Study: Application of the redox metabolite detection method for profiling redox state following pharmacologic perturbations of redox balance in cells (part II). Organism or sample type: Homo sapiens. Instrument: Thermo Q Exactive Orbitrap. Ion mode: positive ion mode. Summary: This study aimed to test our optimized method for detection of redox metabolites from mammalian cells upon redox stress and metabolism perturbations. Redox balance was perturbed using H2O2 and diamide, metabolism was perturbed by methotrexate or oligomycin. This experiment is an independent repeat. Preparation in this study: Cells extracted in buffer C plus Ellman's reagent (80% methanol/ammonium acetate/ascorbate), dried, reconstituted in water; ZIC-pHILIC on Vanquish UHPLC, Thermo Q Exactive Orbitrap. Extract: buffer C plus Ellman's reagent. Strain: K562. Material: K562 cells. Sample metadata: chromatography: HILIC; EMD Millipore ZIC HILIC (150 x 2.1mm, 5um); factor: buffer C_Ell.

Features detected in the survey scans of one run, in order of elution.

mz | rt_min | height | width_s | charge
422.749 | 20.18 | 5.0e4 | 15 | -
544.751 | 20.18 | 5.0e4 | 13 | -
782.617 | 20.18 | 4.6e4 | 20 | -
338.805 | 20.22 | 2.3e5 | 20 | -
382.795 | 20.22 | 1.3e5 | 15 | -
482.751 | 20.22 | 7.9e4 | 13 | -
542.689 | 20.22 | 6.3e4 | 15 | -
460.744 | 20.22 | 6.2e4 | 15 | -
356.805 | 20.22 | 5.8e4 | 20 | -
250.807 | 20.22 | 5.2e4 | 39 | -
372.779 | 20.22 | 5.0e4 | 18 | -
282.839 | 20.25 | 4.1e5 | 22 | -
284.837 | 20.25 | 9.8e4 | 22 | -
404.777 | 20.25 | 9.5e4 | 20 | -
146.159 | 20.25 | 5.9e4 | 37 | -
234.833 | 20.25 | 5.7e4 | 22 | -
316.814 | 20.25 | 5.6e4 | 22 | -
320.836 | 20.25 | 4.7e4 | 18 | -
322.831 | 20.29 | 1.5e5 | 22 | -
238.890 | 20.29 | 6.4e4 | 22 | -
212.911 | 20.29 | 4.7e4 | 20 | -
444.770 | 20.29 | 4.7e4 | 18 | -
218.891 | 20.32 | 8.5e4 | 22 | -
274.858 | 20.32 | 6.4e4 | 20 | -
146.171 | 20.32 | 5.2e4 | 24 | -
710.075 | 20.32 | 4.8e4 | 13 | -
266.865 | 20.36 | 2.4e5 | 22 | -
200.894 | 20.36 | 1.8e5 | 28 | -
196.878 | 20.40 | 7.9e4 | 22 | -
234.869 | 20.40 | 7.8e4 | 24 | -
388.803 | 20.40 | 6.0e4 | 22 | -
258.852 | 20.40 | 5.0e4 | 24 | -
268.863 | 20.40 | 4.6e4 | 13 | -
144.927 | 20.43 | 9.6e5 | 33 | -
119.085 | 20.43 | 1.2e5 | 39 | -
184.920 | 20.43 | 1.1e5 | 37 | -
306.857 | 20.43 | 1.1e5 | 24 | -
340.830 | 20.43 | 5.4e4 | 26 | -
178.903 | 20.47 | 7.2e4 | 35 | -
146.925 | 20.47 | 7.2e4 | 37 | -
300.840 | 20.47 | 6.4e4 | 22 | -
218.859 | 20.47 | 5.4e4 | 24 | -
372.829 | 20.47 | 4.8e4 | 22 | -
202.917 | 20.51 | 9.4e4 | 35 | -
242.910 | 20.62 | 6.0e4 | 24 | -
146.159 | 20.62 | 4.7e4 | 26 | -
234.922 | 20.62 | 4.7e4 | 33 | -
129.138 | 20.73 | 9.0e5 | 22 | -
709.932 | 20.80 | 7.7e4 | 15 | -
128.953 | 20.87 | 7.9e5 | 31 | -
